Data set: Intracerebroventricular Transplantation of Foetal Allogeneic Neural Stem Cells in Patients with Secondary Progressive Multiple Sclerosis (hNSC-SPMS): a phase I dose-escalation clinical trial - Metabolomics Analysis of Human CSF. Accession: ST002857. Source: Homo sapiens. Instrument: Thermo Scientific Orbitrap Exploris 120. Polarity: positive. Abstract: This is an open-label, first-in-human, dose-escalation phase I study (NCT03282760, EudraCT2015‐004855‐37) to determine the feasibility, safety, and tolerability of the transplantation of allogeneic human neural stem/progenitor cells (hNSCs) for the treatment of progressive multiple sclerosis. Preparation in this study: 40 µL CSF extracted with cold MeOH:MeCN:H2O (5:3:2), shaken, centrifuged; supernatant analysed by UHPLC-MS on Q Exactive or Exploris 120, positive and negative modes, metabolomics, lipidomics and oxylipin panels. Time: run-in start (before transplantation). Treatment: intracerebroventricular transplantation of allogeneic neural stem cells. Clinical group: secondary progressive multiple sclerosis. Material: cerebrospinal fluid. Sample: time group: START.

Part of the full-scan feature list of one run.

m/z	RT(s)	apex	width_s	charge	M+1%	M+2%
556.1726	73	5.0e4	61	-	-	-
147.0553	74	1.0e5	5	-	-	-
91.0276	74	6.2e4	22	-	-	-
100.0113	74	6.6e5	59	-	-	-
90.5260	75	9.2e5	59	-	-	-
113.5281	75	5.1e4	49	-	-	-
99.0138	76	2.4e5	2	-	-	-
90.0085	76	1.1e5	3	-	-	-
350.0847	77	6.7e4	13	-	-	-
171.9930	77	5.1e5	47	-	-	-
236.9474	77	4.6e4	38	-	-	-
247.1289	77	4.8e4	11	-	-	-
114.9717	77	2.0e5	51	-	-	-
131.9744	79	1.5e5	54	-	-	-
234.9470	79	7.2e4	39	-	-	-
99.0138	79	2.2e5	3	-	-	-
284.2665	79	5.4e4	57	-	-	-
152.0706	79	2.5e5	12	-	-	-
299.0618	79	9.6e4	57	-	-	-
345.1293	79	8.3e4	12	-	-	-
154.9669	79	5.8e4	51	-	-	-
88.0232	79	4.8e4	19	-	-	-
328.1028	80	9.5e4	12	-	-	-
117.0548	80	1.1e5	56	-	-	-
239.2370	80	9.6e4	57	-	-	-
110.5219	80	7.4e4	3	-	-	-
130.9046	80	4.8e4	56	-	-	-
135.0805	80	4.9e4	58	-	-	-
90.0084	81	1.0e5	2	-	-	-
367.1500	81	1.1e5	12	-	-	-
101.0599	81	5.8e4	6	-	-	-
100.5129	81	4.7e4	16	-	-	-
99.5313	82	1.3e5	48	-	-	-
262.0921	82	4.5e4	13	-	-	-
103.0392	83	2.0e5	53	-	-	-
176.0134	83	8.8e4	48	-	-	-
130.9665	83	3.9e5	44	-	-	-
156.9660	83	1.9e5	45	-	-	-
101.5090	83	1.1e5	58	-	-	-
128.9044	83	5.8e4	58	-	-	-
90.0085	83	1.0e5	4	-	-	-
143.0396	83	9.3e4	43	-	-	-
99.0139	84	2.2e5	4	-	-	-
84.0809	84	1.4e5	16	-	-	-
83.5359	84	8.1e4	45	-	-	-
148.0185	84	5.7e4	32	-	-	-
87.0806	84	2.3e5	51	-	-	-
77.9987	84	1.5e5	66	-	-	-
70.0125	84	1.4e5	47	-	-	-
100.0141	84	1.2e5	57	-	-	-
267.1955	84	6.8e4	67	-	-	-
161.9696	84	5.2e4	41	-	-	-
79.0179	85	2.3e5	51	-	-	-
120.0237	85	5.8e4	36	-	-	-
148.9770	86	3.7e5	45	-	-	-
101.0963	86	1.5e5	52	-	-	-
129.0547	86	6.9e4	54	-	-	-
130.0081	86	8.1e4	32	-	-	-
255.3755	86	7.7e4	37	-	-	-
158.0029	86	4.0e5	50	-	-	-
90.0083	86	8.1e4	1	-	-	-
91.5048	87	1.3e5	57	-	-	-
99.0138	87	2.1e5	1	-	-	-
149.0597	87	6.9e4	11	-	-	-
146.0529	87	6.5e4	59	-	-	-
209.0921	87	5.6e4	10	-	-	-
236.9387	87	5.3e4	32	-	-	-
151.9497	87	1.6e5	46	-	-	-
265.2526	87	5.6e4	59	-	-	-
121.0843	88	8.7e4	13	-	-	-
99.0443	88	9.7e4	58	-	-	-
159.9618	88	7.3e4	43	-	-	-
99.0138	89	1.8e5	2	-	-	-
100.0759	89	4.3e5	30	1	6	-
200.9723	89	1.8e5	53	-	-	-
299.0793	89	5.7e4	29	-	-	-
153.9485	90	1.0e5	54	-	-	-
266.8835	90	7.2e4	29	-	-	-
108.5177	90	1.2e5	55	-	-	-
110.5219	90	7.4e4	4	-	-	-
283.2632	90	2.2e5	68	-	-	-
171.9591	90	4.8e4	48	-	-	-
87.0041	91	2.4e5	50	-	-	-
177.9671	91	6.0e4	50	-	-	-
149.9529	91	2.6e5	54	-	-	-
90.0085	91	1.1e5	6	-	-	-
292.3757	91	1.1e5	41	-	-	-
159.9647	91	1.0e5	42	-	-	-
101.0118	91	5.8e4	5	-	-	-
90.0084	93	9.8e4	2	-	-	-
176.9719	94	6.0e5	46	-	-	-
99.0138	94	2.4e5	2	-	-	-
110.5219	94	7.9e4	5	-	-	-
281.2475	95	1.0e5	66	-	-	-
167.9634	95	9.7e4	51	-	-	-
169.9603	95	5.7e4	46	-	-	-
99.0138	96	1.9e5	2	-	-	-
90.0085	97	1.1e5	5	-	-	-
110.5219	97	7.9e4	4	-	-	-
99.0138	98	2.2e5	1	-	-	-
